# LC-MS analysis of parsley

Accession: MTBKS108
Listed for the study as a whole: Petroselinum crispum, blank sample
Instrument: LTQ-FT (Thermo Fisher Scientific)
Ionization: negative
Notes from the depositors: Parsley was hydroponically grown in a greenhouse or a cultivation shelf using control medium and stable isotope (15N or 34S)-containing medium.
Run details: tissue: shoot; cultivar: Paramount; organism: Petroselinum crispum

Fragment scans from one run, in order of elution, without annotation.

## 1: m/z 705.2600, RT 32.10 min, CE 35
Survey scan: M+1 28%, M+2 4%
197.1560|5; 359.2016|100; 360.2397|37; 606.3693|5; 620.3481|11; 641.5988|3; 661.1078|6; 661.9875|7; 662.7773|6; 665.9836|6; 676.2753|8; 687.6400|7; 688.5446|4

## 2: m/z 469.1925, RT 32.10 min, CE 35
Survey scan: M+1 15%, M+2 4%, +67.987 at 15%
156.9781|8; 160.9955|9; 175.0743|15; 192.9903|13; 271.1872|13; 293.2110|38; 295.0929|8; 296.2735|15; 297.3062|6; 333.2876|5; 337.3342|100; 389.3151|10; 409.2833|20; 423.3548|85; 425.1783|27; 433.2269|5; 450.2272|16; 451.2946|25

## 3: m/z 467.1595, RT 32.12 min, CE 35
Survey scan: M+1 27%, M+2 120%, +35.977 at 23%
189.1877|14; 287.0005|7; 289.0883|5; 291.1103|9; 295.2141|100; 305.2146|32; 337.2838|5; 351.1112|5; 379.3557|7; 385.1552|6; 403.3893|5; 404.2618|6; 405.3615|8; 407.1729|31; 421.0865|60; 423.3016|15; 448.2585|5; 449.2981|88

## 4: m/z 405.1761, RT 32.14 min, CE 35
162.8967|12; 220.9942|4; 241.0502|100; 267.0558|4; 299.2326|4; 345.2414|59; 359.1046|43; 361.2356|3; 363.3900|5; 387.2285|6

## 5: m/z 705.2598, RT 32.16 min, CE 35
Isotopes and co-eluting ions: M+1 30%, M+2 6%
197.8702|5; 346.1680|7; 359.1356|100; 360.1680|90; 381.2511|6; 505.3329|8; 527.9658|11; 532.2476|7; 537.3271|8; 546.5957|14; 550.4907|8; 606.2210|18; 617.2226|7; 621.9645|8; 625.5539|9; 644.3008|6; 662.3257|6; 675.9774|7

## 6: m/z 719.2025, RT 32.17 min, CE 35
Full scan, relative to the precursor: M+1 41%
331.1970|3; 359.2141|100; 381.2179|4; 447.2136|3; 484.8684|7; 557.5828|6; 567.3405|6; 585.1895|7; 589.7402|4; 633.3727|5; 656.6393|4; 675.2787|56; 681.3010|7; 682.5206|9; 695.4163|5; 700.9028|8; 701.6978|4; 709.5339|9

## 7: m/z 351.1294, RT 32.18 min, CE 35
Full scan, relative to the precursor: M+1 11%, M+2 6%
113.1435|3; 125.0489|18; 142.9710|5; 188.9610|19; 207.1404|4; 217.0726|3; 221.1254|9; 231.0805|4; 249.0324|21; 251.1259|7; 278.9514|6; 288.8776|10; 291.2860|9; 304.8338|8; 307.1089|14; 315.1782|4; 333.2773|100

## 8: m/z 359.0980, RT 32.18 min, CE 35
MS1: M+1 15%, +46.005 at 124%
197.0563|100; 198.0923|28

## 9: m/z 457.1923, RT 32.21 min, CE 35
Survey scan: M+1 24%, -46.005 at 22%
411.3575|100

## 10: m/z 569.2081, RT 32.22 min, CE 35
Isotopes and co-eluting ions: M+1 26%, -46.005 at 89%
227.0637|10; 403.2943|18; 407.1731|32; 446.9487|17; 449.3464|11; 453.4796|29; 467.2899|10; 481.1400|19; 483.2811|10; 507.5182|10; 523.0645|53; 525.1320|60; 533.5322|15; 535.5404|10; 538.5099|28; 539.3204|81; 541.2131|11; 551.1956|100

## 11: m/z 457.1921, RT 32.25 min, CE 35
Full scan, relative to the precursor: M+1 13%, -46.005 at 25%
411.3457|100

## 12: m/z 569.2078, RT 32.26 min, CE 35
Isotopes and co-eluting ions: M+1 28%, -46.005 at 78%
172.9710|6; 391.0960|9; 403.4716|7; 407.2361|11; 425.4728|9; 447.1804|7; 453.0140|20; 475.9350|14; 479.4365|15; 481.2747|8; 483.1345|38; 507.2314|11; 521.6071|6; 523.1486|60; 525.2980|100; 533.3366|12; 539.0422|6; 551.3968|26

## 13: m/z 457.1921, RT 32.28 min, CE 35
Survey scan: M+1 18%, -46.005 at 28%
411.2857|100

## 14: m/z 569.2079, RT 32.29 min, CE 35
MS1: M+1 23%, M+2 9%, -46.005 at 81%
196.9379|7; 301.0379|14; 403.3331|8; 407.2070|19; 435.3897|9; 453.2112|19; 465.3826|15; 471.1890|7; 473.2759|11; 483.3898|32; 507.2145|16; 521.3027|7; 523.1772|67; 525.3405|100; 532.7255|8; 549.2305|12; 550.3039|19; 551.3224|65

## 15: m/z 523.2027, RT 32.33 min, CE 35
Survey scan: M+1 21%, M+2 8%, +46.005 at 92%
256.9922|10; 275.0262|4; 285.0108|13; 329.1249|12; 343.1962|4; 347.1033|7; 359.1906|12; 360.2278|4; 403.2249|4; 419.4059|4; 461.1725|4; 463.3190|6; 477.2865|100; 478.1268|5; 479.2202|9; 487.2981|4; 503.2654|5; 505.2448|18

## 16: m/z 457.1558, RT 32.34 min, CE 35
411.3079|100

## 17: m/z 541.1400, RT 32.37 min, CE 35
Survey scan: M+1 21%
257.1030|9; 275.1696|8; 291.1713|5; 309.0828|32; 359.0746|8; 379.2551|8; 393.1470|4; 411.2753|10; 425.2219|3; 445.2201|6; 453.1555|100; 479.0998|26; 481.2295|4; 489.0798|32; 495.2282|12; 497.1674|4; 507.2649|6; 523.2856|14

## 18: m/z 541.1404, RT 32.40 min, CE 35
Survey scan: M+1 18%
257.1336|4; 274.9664|3; 291.1836|3; 309.1984|22; 359.2676|5; 379.2807|5; 411.2848|9; 427.3131|5; 445.2158|7; 453.1507|100; 479.2313|27; 489.2733|27; 495.2861|10; 497.2957|8; 507.2338|15; 523.2549|22

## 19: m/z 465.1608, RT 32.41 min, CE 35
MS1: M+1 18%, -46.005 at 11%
309.1124|3; 419.1943|100; 421.3485|4; 429.2447|15; 447.2586|6

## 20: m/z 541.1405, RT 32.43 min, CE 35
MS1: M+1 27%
180.9996|10; 257.1523|13; 275.1285|7; 291.0526|15; 309.1709|71; 359.1978|10; 379.3356|5; 411.1693|14; 427.2220|6; 445.3205|14; 453.2380|100; 461.2323|7; 479.2116|53; 489.2397|52; 495.3989|16; 497.2035|13; 507.2314|37; 523.2066|34

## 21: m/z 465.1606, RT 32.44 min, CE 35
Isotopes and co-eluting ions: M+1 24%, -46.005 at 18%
303.2786|3; 419.3177|100; 421.0133|3; 429.1963|15; 447.1949|6

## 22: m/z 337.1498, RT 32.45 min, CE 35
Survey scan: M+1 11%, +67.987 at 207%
157.0175|7; 174.9675|29; 189.0804|3; 291.2152|100; 293.2564|6; 307.1845|11; 319.1709|11

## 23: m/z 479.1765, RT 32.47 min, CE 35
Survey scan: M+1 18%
160.9257|4; 172.9565|4; 174.8636|13; 179.0001|10; 192.9734|100; 215.0056|5; 235.1117|48; 293.1024|4; 317.1401|7; 337.1530|38; 347.2218|6; 355.0631|7; 363.2766|88; 419.2582|5; 433.2610|12; 435.1758|5; 443.1488|4; 461.1720|18

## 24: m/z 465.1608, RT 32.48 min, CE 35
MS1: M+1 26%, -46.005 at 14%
309.2467|5; 419.2002|100; 421.1982|6; 429.1819|20; 447.1508|10

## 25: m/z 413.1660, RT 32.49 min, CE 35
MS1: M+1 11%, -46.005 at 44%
160.8501|5; 251.1503|3; 279.1651|12; 280.1805|18; 281.1187|8; 367.2535|100

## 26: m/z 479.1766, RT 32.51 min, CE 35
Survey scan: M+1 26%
148.9053|4; 174.8884|10; 191.0288|3; 193.0203|100; 235.1299|45; 317.2574|7; 337.1652|35; 347.2831|6; 355.1038|5; 363.2680|56; 419.3828|10; 433.3522|5; 434.4868|4; 461.3241|23

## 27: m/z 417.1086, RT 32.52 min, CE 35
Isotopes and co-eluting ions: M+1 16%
118.9304|32; 144.9637|82; 152.9788|13; 160.9219|4; 165.0080|6; 198.0679|3; 213.0152|100; 254.9484|4; 285.1421|24; 293.0644|16; 333.2925|4; 353.3080|6; 357.2231|7; 370.2686|3; 371.1375|5; 375.2685|5; 384.4214|3; 399.1792|4

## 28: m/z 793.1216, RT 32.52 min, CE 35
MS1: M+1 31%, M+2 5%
350.1684|9; 351.1845|39; 440.0903|9; 441.1598|100

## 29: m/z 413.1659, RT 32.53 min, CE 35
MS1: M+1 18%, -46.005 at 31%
279.1602|10; 280.1905|20; 281.2710|6; 367.1727|100

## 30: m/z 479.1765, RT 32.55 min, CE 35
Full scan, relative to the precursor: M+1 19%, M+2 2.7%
148.8916|4; 157.0460|8; 172.9386|7; 175.0373|9; 178.9848|5; 192.9788|100; 235.0999|41; 317.1034|4; 337.2008|58; 347.3235|7; 355.1100|6; 363.2538|68; 395.3877|4; 419.2812|6; 433.2785|6; 449.4223|4; 460.3682|6; 461.2940|15

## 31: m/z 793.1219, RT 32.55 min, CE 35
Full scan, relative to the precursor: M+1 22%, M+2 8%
350.1652|8; 351.1166|40; 440.2988|14; 441.1394|100; 521.1926|3

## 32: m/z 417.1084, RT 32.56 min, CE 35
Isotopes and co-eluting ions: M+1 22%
119.0389|34; 137.9737|4; 144.8782|57; 153.0145|9; 164.9855|8; 213.1788|100; 285.2426|16; 293.1517|6; 331.1874|4; 357.3172|5; 370.2486|4; 371.2572|5; 373.2353|5; 399.2072|4

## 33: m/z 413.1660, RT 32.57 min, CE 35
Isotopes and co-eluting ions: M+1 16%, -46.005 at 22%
279.0416|4; 280.2184|7; 281.2402|4; 367.1976|100

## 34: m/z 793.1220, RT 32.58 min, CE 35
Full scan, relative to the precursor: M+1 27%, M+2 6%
350.1260|10; 351.1251|45; 440.2997|20; 441.1425|100; 442.2477|3

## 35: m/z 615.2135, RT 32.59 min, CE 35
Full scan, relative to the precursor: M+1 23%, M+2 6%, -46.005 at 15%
221.0523|9; 259.1331|27; 263.1297|100; 293.1869|14; 369.3726|18; 409.3572|11; 410.2634|19; 481.3240|60; 499.2341|30; 500.3286|21; 509.6645|14; 529.2922|45; 537.5191|17; 553.1423|20; 567.9421|16; 571.3942|69; 585.2742|15; 597.2140|81

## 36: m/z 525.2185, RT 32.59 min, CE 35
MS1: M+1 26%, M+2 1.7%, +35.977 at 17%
157.0872|8; 174.9505|11; 213.1455|6; 275.2120|5; 307.0319|9; 309.1085|7; 335.1032|6; 344.9985|5; 349.2440|9; 379.3735|13; 407.3615|7; 409.2824|7; 437.2201|9; 465.3803|16; 479.3708|100; 481.2159|10; 495.2579|8; 507.2953|84

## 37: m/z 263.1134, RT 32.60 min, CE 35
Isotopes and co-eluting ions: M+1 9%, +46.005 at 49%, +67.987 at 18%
96.8958|57; 99.0351|9; 136.8448|8; 144.8369|16; 170.7969|3; 181.1615|5; 189.1415|4; 202.9284|5; 204.8778|5; 214.9475|3; 216.9788|9; 218.0160|11; 219.0565|43; 235.0422|10; 237.1158|54; 244.9743|100; 246.0238|8

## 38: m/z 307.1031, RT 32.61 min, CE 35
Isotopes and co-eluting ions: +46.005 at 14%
101.0276|4; 131.1172|10; 135.0721|4; 136.8881|5; 159.1270|4; 161.0555|11; 189.1688|41; 216.2757|4; 219.0390|8; 243.2398|100; 255.1034|5; 261.0951|9; 263.0845|10; 273.2958|4; 288.9581|7; 292.0459|7

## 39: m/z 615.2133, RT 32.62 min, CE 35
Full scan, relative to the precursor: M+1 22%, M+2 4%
230.8995|16; 263.0125|100; 279.0629|59; 288.9954|15; 298.9592|28; 303.2213|18; 307.1368|17; 362.9155|48; 471.1461|20; 493.3728|34; 495.2680|48; 540.4342|56; 543.0459|34; 555.1617|96; 571.3555|50; 585.2802|24; 596.3350|83; 597.1898|68

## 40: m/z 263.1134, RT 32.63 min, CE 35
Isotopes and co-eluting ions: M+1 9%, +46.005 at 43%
96.9142|67; 136.9660|45; 143.1235|14; 144.9994|8; 149.0732|6; 161.0571|15; 175.1410|25; 187.1733|11; 203.2504|12; 215.0539|10; 216.9886|8; 218.9938|20; 227.1221|10; 230.2395|8; 235.0424|16; 243.1263|7; 244.2278|7; 245.1800|100

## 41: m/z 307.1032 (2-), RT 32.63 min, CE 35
131.0162|5; 134.8659|4; 189.1236|30; 219.0318|5; 235.1189|5; 243.2437|100; 246.9591|5; 260.9722|6; 263.0240|12; 270.9073|5; 289.0517|11; 292.2234|8

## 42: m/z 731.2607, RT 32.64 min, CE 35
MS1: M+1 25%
412.9954|5; 423.2916|100; 424.1564|4; 448.3462|4; 465.1287|4; 493.2076|6; 554.3692|10; 555.4886|15; 608.9395|4; 625.0991|7; 643.1432|19; 644.2226|10; 659.1188|5; 669.4786|5; 711.0580|5; 712.7486|6; 713.5111|5; 716.7274|11

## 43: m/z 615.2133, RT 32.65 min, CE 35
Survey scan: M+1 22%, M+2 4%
245.9671|36; 264.0557|59; 414.3447|25; 439.2402|30; 469.4110|47; 486.4018|37; 487.4212|47; 495.2520|21; 499.4858|58; 513.5355|21; 521.7096|60; 525.2678|79; 530.0027|54; 535.9620|33; 557.5108|30; 586.3837|100; 593.6769|66; 598.3843|22

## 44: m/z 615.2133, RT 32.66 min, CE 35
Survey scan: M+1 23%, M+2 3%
263.2173|20; 306.7624|47; 425.2808|17; 427.1296|48; 429.0510|14; 445.7795|13; 453.4686|38; 455.2226|7; 471.4028|7; 495.4654|27; 523.2818|65; 527.2820|17; 535.6712|13; 550.7540|9; 554.4085|9; 569.2944|20; 571.3931|100; 597.4440|26

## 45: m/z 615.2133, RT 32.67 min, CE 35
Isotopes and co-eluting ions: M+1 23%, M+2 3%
197.1883|44; 242.7566|28; 256.9705|28; 262.9620|100; 274.1729|40; 301.8738|20; 306.9288|19; 387.4636|20; 440.3380|22; 442.3526|36; 494.6048|41; 500.1823|21; 530.3081|23; 569.1614|26; 572.5645|63; 582.1111|25; 597.5110|26; 598.4947|26

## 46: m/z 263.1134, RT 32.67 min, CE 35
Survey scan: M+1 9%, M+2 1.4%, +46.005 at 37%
80.0484|4; 120.8433|16; 123.0787|6; 136.9757|16; 145.0788|30; 171.1048|13; 175.0113|16; 188.0083|15; 201.1089|12; 203.2121|13; 205.1806|10; 215.2327|23; 217.2334|20; 219.0681|56; 220.2029|100; 227.2057|17; 233.1490|37; 245.1919|88

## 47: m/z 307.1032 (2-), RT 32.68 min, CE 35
131.1299|11; 134.9941|3; 189.0397|41; 199.3094|4; 218.9749|4; 242.2892|4; 243.2118|100; 255.2440|5; 261.2882|3; 289.1920|9; 292.2025|8

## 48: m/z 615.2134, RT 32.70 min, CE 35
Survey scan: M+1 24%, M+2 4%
259.0249|33; 263.0835|100; 264.0352|51; 279.2229|46; 307.8310|63; 422.8565|32; 446.0659|33; 455.3448|27; 472.4076|40; 486.3364|29; 527.4875|25; 530.3192|81; 544.4987|54; 553.9380|16; 570.0605|40; 586.4763|40; 597.2426|71; 598.2990|57

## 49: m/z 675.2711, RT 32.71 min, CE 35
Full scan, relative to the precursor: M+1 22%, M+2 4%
262.8612|30; 312.2012|16; 314.1122|21; 323.0938|19; 333.2494|18; 336.3770|12; 367.3251|100; 406.7231|40; 493.0599|17; 513.1005|34; 555.3430|45; 559.0567|17; 569.2988|13; 589.8372|75; 595.2863|22; 631.3874|78; 655.2697|70; 656.9627|81

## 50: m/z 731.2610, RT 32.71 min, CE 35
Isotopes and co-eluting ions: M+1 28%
423.2296|100; 480.3467|3; 555.4114|8; 577.4164|3; 611.5070|4; 639.5107|7; 642.7598|4; 645.2944|6; 687.3992|4

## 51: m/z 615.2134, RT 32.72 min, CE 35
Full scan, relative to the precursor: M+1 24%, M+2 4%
262.9201|100; 264.0791|99; 265.1402|24; 307.9073|43; 308.8391|45; 465.5088|37; 469.2910|27; 497.4059|32; 499.0792|18; 500.5942|35; 511.6774|18; 514.4900|78; 529.4147|32; 531.1388|79; 573.1760|82; 598.3530|65; 599.4593|50; 607.8714|21

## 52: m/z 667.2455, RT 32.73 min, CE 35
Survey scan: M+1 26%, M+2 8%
275.2587|9; 302.2543|40; 371.3896|29; 385.0634|24; 409.2990|45; 418.1578|100; 465.3175|26; 505.7886|48; 529.3308|51; 533.4033|21; 553.9631|39; 607.9036|81; 622.8256|41; 637.4708|27; 649.3102|77; 658.0947|87

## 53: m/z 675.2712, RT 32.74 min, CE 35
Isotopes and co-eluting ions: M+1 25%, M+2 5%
262.9168|41; 339.2543|18; 367.1724|98; 415.4446|18; 429.3717|19; 431.3182|22; 509.1870|15; 524.4876|12; 559.4342|16; 587.3071|14; 609.9233|47; 611.6928|22; 613.4555|12; 617.5656|79; 630.9528|19; 633.2881|12; 657.3703|100; 658.1779|19

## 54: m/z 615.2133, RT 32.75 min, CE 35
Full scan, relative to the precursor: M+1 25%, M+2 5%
184.8874|30; 262.8343|52; 263.9204|60; 309.0229|38; 322.3229|68; 333.0358|45; 353.2526|40; 408.3595|36; 433.0592|42; 528.7702|80; 531.1204|100; 557.4630|27; 571.2300|52; 573.3425|69; 575.6526|40; 581.3459|58; 582.7955|28; 599.2211|25

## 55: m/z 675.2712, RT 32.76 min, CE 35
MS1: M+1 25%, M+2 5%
235.2597|12; 252.9176|7; 289.9537|5; 308.3328|9; 339.2773|9; 367.2793|10; 368.2185|14; 410.0159|5; 454.0342|38; 476.3105|28; 484.5607|7; 510.2366|13; 560.4209|21; 590.2063|30; 632.1376|26; 634.4011|5; 644.2983|6; 658.5154|100

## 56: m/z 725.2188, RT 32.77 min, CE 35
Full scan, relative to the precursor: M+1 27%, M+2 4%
353.2862|15; 400.4334|12; 416.8640|12; 465.2661|11; 545.4536|32; 551.3898|17; 591.2859|14; 595.3068|12; 625.5803|30; 635.3937|17; 639.3486|99; 640.9780|21; 659.6911|17; 680.6245|12; 681.3912|26; 692.3768|17; 706.4218|57; 707.3373|100

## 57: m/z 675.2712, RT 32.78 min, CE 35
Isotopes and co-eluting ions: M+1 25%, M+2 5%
221.2030|14; 262.9961|37; 301.1045|15; 305.1096|17; 307.1230|25; 339.0707|9; 367.1689|100; 509.0723|10; 555.2027|11; 588.7221|21; 611.3391|9; 613.0237|48; 629.6652|19; 630.4116|19; 633.1419|16; 643.2681|35; 657.3865|33; 658.1527|15

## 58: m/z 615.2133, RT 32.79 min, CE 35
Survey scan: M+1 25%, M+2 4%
262.9689|33; 265.1748|100; 309.1559|76; 363.3841|15; 415.2225|18; 431.2292|30; 441.4024|20; 455.1465|26; 475.3691|15; 495.2984|38; 501.2174|29; 531.1146|53; 545.1855|20; 556.5799|19; 573.3670|74; 580.7205|15; 597.7052|25; 599.3170|61

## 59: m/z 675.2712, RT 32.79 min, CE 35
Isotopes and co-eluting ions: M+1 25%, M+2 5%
353.1360|37; 367.9819|61; 449.4064|16; 452.2679|48; 454.3825|60; 483.0287|14; 512.1108|14; 513.4359|100; 533.2403|17; 577.1744|39; 579.1484|26; 588.3538|25; 590.0232|21; 608.3807|35; 632.4963|77; 642.1025|21; 644.5997|52; 658.4048|13

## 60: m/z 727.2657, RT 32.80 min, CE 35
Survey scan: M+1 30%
247.0495|6; 345.2888|10; 419.3456|13; 478.7544|7; 503.2086|12; 504.6021|8; 601.0598|7; 605.2274|15; 611.2482|6; 640.4476|29; 641.3654|28; 643.2502|5; 649.3024|15; 667.3381|15; 683.3200|100; 694.4902|10; 709.2498|54; 717.8961|22

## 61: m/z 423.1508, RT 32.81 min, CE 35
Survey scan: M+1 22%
131.0677|6; 142.9104|10; 157.0244|21; 161.0348|9; 173.0417|30; 174.9972|39; 191.0459|5; 193.0741|10; 233.0448|6; 291.1293|6; 305.2628|15; 335.0817|14; 337.3669|13; 361.1146|7; 363.1697|76; 377.1307|72; 379.1157|22; 405.2863|100

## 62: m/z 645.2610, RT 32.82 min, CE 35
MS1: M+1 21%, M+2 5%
307.2090|10; 451.3839|13; 469.3846|84; 565.4863|5; 585.3845|12; 627.3979|100

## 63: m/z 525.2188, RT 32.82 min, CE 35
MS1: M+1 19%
173.0781|5; 174.9582|12; 179.1752|3; 275.0809|20; 307.1562|23; 309.3156|4; 335.1097|39; 349.2890|14; 361.0953|4; 439.1838|8; 445.3103|5; 465.4325|21; 479.2531|100; 481.1086|36; 489.4011|7; 507.3076|98

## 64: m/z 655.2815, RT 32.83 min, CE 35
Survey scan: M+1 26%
343.2693|25; 361.2570|42; 362.1687|22; 413.4783|28; 439.3765|24; 441.2482|28; 455.3319|21; 511.0079|10; 522.6757|14; 523.7985|34; 535.3046|75; 539.4084|20; 567.4740|25; 593.5583|17; 595.5825|100; 611.0353|67; 625.2566|27; 637.3176|46

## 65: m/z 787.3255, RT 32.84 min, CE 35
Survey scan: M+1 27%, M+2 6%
479.3574|100; 611.1828|4; 625.3293|4; 769.2448|5

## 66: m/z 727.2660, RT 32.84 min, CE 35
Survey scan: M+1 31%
317.1650|11; 419.2907|40; 504.3682|12; 508.0221|11; 521.0047|19; 535.2536|17; 555.2510|21; 556.9683|13; 562.8402|12; 623.4681|18; 641.4231|28; 649.3254|43; 667.1973|49; 682.4308|14; 683.3265|100; 691.1125|12; 693.4662|10; 709.1295|30

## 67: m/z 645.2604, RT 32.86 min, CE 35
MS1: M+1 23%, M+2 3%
307.2104|13; 451.3458|12; 469.2888|95; 539.4896|4; 565.4678|5; 585.4306|8; 609.4639|7; 627.4180|100

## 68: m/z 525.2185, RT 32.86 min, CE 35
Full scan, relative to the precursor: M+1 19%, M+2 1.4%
156.9962|5; 174.9606|21; 257.1187|7; 275.0557|17; 289.1785|9; 307.1248|29; 335.1990|56; 349.3544|7; 363.1082|9; 375.3793|6; 407.2688|5; 439.3030|18; 445.2875|11; 465.3488|26; 479.3266|33; 481.2656|36; 489.1647|12; 507.2526|100

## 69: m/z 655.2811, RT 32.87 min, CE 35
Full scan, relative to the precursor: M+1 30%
283.2955|29; 284.1911|14; 346.9133|12; 361.3177|12; 362.1407|9; 379.3835|7; 431.3412|8; 457.5436|10; 479.3340|15; 521.3303|30; 549.0822|9; 553.0435|17; 566.9898|15; 569.4808|14; 589.4235|14; 610.9203|34; 625.7049|9; 637.2538|100

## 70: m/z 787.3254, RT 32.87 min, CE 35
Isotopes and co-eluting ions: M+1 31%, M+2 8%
479.2888|100; 491.5114|4; 610.9263|3; 625.1815|8

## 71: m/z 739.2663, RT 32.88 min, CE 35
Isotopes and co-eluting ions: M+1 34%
263.0873|5; 431.2034|100; 695.3491|4

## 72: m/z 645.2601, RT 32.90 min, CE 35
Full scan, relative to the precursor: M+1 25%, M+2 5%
307.2739|13; 451.4344|9; 469.3818|67; 565.3345|6; 583.2929|3; 585.3853|7; 609.3914|4; 627.3845|100

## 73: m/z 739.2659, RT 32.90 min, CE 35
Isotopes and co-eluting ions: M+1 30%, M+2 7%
263.0500|3; 306.7125|4; 431.2991|100

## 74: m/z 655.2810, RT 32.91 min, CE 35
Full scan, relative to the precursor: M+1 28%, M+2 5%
283.2276|42; 295.2955|14; 301.3198|55; 303.1103|56; 393.4355|37; 431.2938|100; 479.3593|94; 493.1110|45; 521.3023|28; 527.0871|42; 539.3568|14; 565.3381|9; 611.2864|78; 625.4138|20; 637.3099|82
